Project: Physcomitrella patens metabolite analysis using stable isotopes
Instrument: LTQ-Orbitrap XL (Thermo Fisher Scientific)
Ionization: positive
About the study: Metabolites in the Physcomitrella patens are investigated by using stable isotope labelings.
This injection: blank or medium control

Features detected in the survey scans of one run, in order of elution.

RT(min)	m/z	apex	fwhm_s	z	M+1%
16.18	448.181	4.2e3	13	-	-
16.22	195.993	7.0e3	23	-	-
16.26	112.018	2.7e4	10	-	-
16.26	191.954	2.2e4	68	-	-
16.26	303.884	1.2e4	10	-	-
16.26	294.145	1.2e4	10	-	-
16.26	100.510	8.3e3	16	-	-
16.26	228.986	7.5e3	18	-	-
16.26	109.022	6.3e3	68	-	-
16.26	145.930	5.7e3	10	-	-
16.26	181.988	4.4e3	65	-	-
16.26	197.656	3.6e3	146	-	-
16.26	188.960	3.2e3	23	-	-
16.26	310.053	2.9e3	117	-	-
16.31	284.207	1.5e4	13	-	-
16.31	187.078	4.4e3	34	-	-
16.39	195.993	7.7e3	13	-	-
16.39	191.073	4.8e3	47	-	-
16.39	440.213	3.5e3	16	-	-
16.39	152.477	3.1e3	122	-	-
16.39	316.197	3.0e3	13	-	-
16.44	173.063	2.7e3	175	-	-
16.48	318.118	6.5e3	10	-	-
16.52	414.197	3.5e4	11	1	15
16.52	379.160	2.0e4	11	-	-
16.52	596.154	7.9e3	13	-	-
16.52	502.119	5.6e3	16	-	-
16.57	101.096	5.3e3	16	-	-
16.57	232.987	3.7e3	29	-	-
16.57	298.186	3.0e3	18	-	-
16.61	112.018	1.4e4	21	-	-
16.61	270.155	5.5e3	13	-	-
16.61	253.128	2.8e3	13	-	-
16.66	744.234	1.3e4	11	1	29
16.66	232.976	6.4e3	68	-	-
16.66	232.975	5.3e3	29	-	-
16.66	519.139	3.6e3	115	-	-
16.74	262.119	1.2e4	11	-	-
16.74	228.986	3.2e3	29	-	-
16.88	208.060	2.9e4	11	-	-
16.88	189.094	5.4e3	66	-	-
16.92	355.102	2.3e4	13	-	-
16.92	110.522	1.1e4	66	-	-
16.97	283.225	3.1e3	32	-	-
16.97	538.149	2.8e3	84	-	-
17.01	158.005	4.3e3	55	-	-
17.01	158.000	4.0e3	39	-	-
17.05	345.131	1.3e4	10	-	-
17.05	313.107	4.2e3	10	-	-
17.18	110.522	8.7e3	23	-	-
17.23	547.077	6.5e3	10	-	-
17.23	599.161	5.6e3	13	-	-
17.27	1013.271	1.4e4	13	1	58
17.31	379.160	2.0e4	10	-	-
17.31	414.197	1.7e4	10	-	-
17.31	397.170	1.6e4	10	-	-
17.31	209.092	1.1e4	10	-	-
17.31	205.089	3.0e3	33	-	-
17.31	360.223	2.8e3	12	-	-
17.36	201.008	3.3e4	12	-	-
17.36	184.986	3.3e4	10	-	-
17.36	156.966	2.1e4	12	-	-
17.36	191.954	2.1e4	47	-	-
17.36	236.939	1.9e4	12	-	-
17.36	259.050	1.7e4	12	-	-
17.36	187.957	1.3e4	12	-	-
17.36	128.951	1.2e4	12	-	-
17.36	242.035	1.1e4	12	-	-
17.36	197.993	1.1e4	10	-	-
17.36	127.506	9.4e3	12	-	-
17.36	225.987	9.4e3	12	-	-
17.36	113.017	8.3e3	10	-	-
17.36	169.977	8.3e3	36	-	-
17.36	176.972	7.7e3	12	-	-
17.36	190.951	6.9e3	10	-	-
17.36	289.043	5.6e3	15	-	-
17.36	171.993	5.6e3	10	-	-
17.36	397.191	4.5e3	12	-	-
17.36	109.522	4.4e3	15	-	-
17.36	471.246	3.9e3	20	-	-
17.36	130.966	2.9e3	44	-	-
17.36	188.637	2.8e3	172	-	-
17.36	245.993	2.8e3	13	-	-
17.40	204.967	1.5e4	12	-	-
17.40	119.014	1.3e4	180	-	-
17.40	328.233	1.2e4	10	-	-
17.40	100.510	1.0e4	10	-	-
17.40	234.018	9.0e3	10	-	-
17.40	195.993	8.6e3	68	-	-
17.40	111.522	8.2e3	12	-	-
17.40	159.962	6.8e3	12	-	-
17.40	145.930	6.1e3	12	-	-
17.40	181.988	5.6e3	23	-	-
17.40	218.023	5.5e3	12	-	-
17.40	909.208	4.7e3	12	-	-
17.40	139.988	4.6e3	12	-	-
17.40	186.949	3.6e3	23	-	-
17.40	271.086	3.3e3	46	-	-
17.40	200.988	3.1e3	18	-	-
17.40	244.191	3.1e3	25	-	-
17.40	188.629	2.9e3	707	-	-
17.40	277.965	2.7e3	47	-	-
17.44	117.091	2.0e4	12	-	-
17.44	502.119	1.2e4	10	-	-
17.44	157.083	7.9e3	12	-	-
17.44	166.144	4.4e3	12	-	-
17.44	315.071	4.2e3	10	-	-
17.44	178.009	3.8e3	146	-	-
17.48	179.128	4.6e3	18	-	-
17.48	485.093	3.6e3	10	-	-
17.52	467.082	4.8e3	10	-	-
17.52	226.126	4.6e3	52	-	-
17.52	1258.157	3.1e3	10	-	-
17.56	161.063	5.4e3	23	-	-
17.56	197.653	3.5e3	33	-	-
17.56	101.096	2.9e3	105	-	-
17.61	190.993	6.7e3	152	-	-
17.61	1006.137	4.9e3	10	-	-
17.61	819.089	4.8e3	10	-	-
17.61	265.155	4.4e3	10	-	-
17.65	262.155	1.2e4	10	-	-
17.65	331.102	7.7e3	10	-	-
17.65	1301.335	3.7e3	10	-	-
17.69	725.207	2.3e4	10	1	33
17.69	145.068	1.5e4	78	-	-
17.69	314.181	1.2e4	10	-	-
17.74	112.018	1.3e4	31	-	-
17.74	110.522	1.0e4	29	-	-
17.74	195.993	7.9e3	11	-	-
17.74	398.202	6.5e3	10	-	-
17.78	352.103	1.4e4	11	-	-
17.78	204.087	8.7e3	11	-	-
17.78	232.976	5.1e3	39	-	-
17.87	342.176	1.7e4	11	-	-
17.87	163.096	1.1e4	11	-	-
17.87	325.149	6.3e3	11	-	-
17.91	826.131	6.5e3	16	-	-
17.96	185.117	6.8e3	34	-	-
17.96	107.506	3.0e3	71	-	-
17.96	579.087	2.7e3	29	-	-
18.00	722.240	5.6e3	10	-	-
18.00	197.654	3.5e3	82	-	-
18.04	113.964	3.4e4	126	-	-
18.04	763.278	1.7e4	10	-	-
18.04	111.522	3.7e3	53	-	-
18.09	522.124	3.5e4	11	1	28
18.09	154.990	2.0e4	1124	-	-
18.09	334.092	4.8e3	11	-	-
18.13	232.984	3.4e3	16	-	-
18.18	295.139	1.4e4	11	-	-
18.18	148.068	2.8e3	40	-	-
18.22	312.165	1.9e4	11	-	-
18.22	232.976	2.7e3	48	-	-
18.26	327.201	2.2e4	10	1	15
18.26	112.018	1.4e4	16	-	-
18.31	110.522	9.8e3	16	-	-
18.35	583.166	1.6e4	16	1	30
18.35	257.138	5.1e3	13	-	-
18.39	725.207	1.1e4	16	1	44
18.44	228.986	4.1e3	87	-	-
18.48	344.134	1.7e4	11	-	-
18.48	441.137	1.0e4	21	-	-
18.48	110.522	7.0e3	85	-	-
18.53	579.150	2.1e4	13	1	26
18.53	951.074	3.3e3	11	-	-
18.57	467.118	1.0e4	13	-	-
18.57	358.207	9.2e3	13	-	-
18.57	629.194	5.4e3	971	-	-
18.57	1138.122	5.4e3	13	1	48
18.62	420.186	1.1e4	11	-	-
18.62	481.061	1.0e4	13	-	-
18.62	449.108	2.8e3	13	-	-
18.66	867.213	2.1e4	13	1	46
18.66	668.109	1.6e4	16	1	29
18.66	438.024	7.2e3	11	-	-
18.66	404.155	5.6e3	11	-	-
18.66	434.053	4.4e3	11	-	-
18.66	409.071	4.3e3	11	-	-
18.70	147.044	3.3e4	11	-	-
18.70	555.175	9.3e3	835	-	-
18.70	356.134	7.1e3	11	-	-
18.79	416.373	1.2e4	978	-	-
18.79	125.986	1.1e4	93	-	-
18.79	151.035	1.1e4	106	-	-
18.79	355.102	4.3e3	11	-	-
18.79	130.161	4.0e3	24	-	-
18.79	203.110	3.8e3	56	-	-
18.79	209.117	3.1e3	24	-	-
18.79	448.275	2.9e3	16	-	-
18.79	130.156	2.8e3	29	-	-
18.84	554.176	3.0e4	940	-	-
18.84	371.145	1.5e4	13	1	16
18.84	192.065	5.0e3	13	-	-
18.84	130.161	4.1e3	21	-	-
18.84	1155.275	2.7e3	13	1	70
18.97	1184.127	4.6e3	19	1	51
18.97	636.186	4.2e3	21	-	-
18.97	314.217	3.1e3	16	-	-
18.97	420.186	2.9e3	13	-	-
18.97	185.023	2.9e3	88	-	-
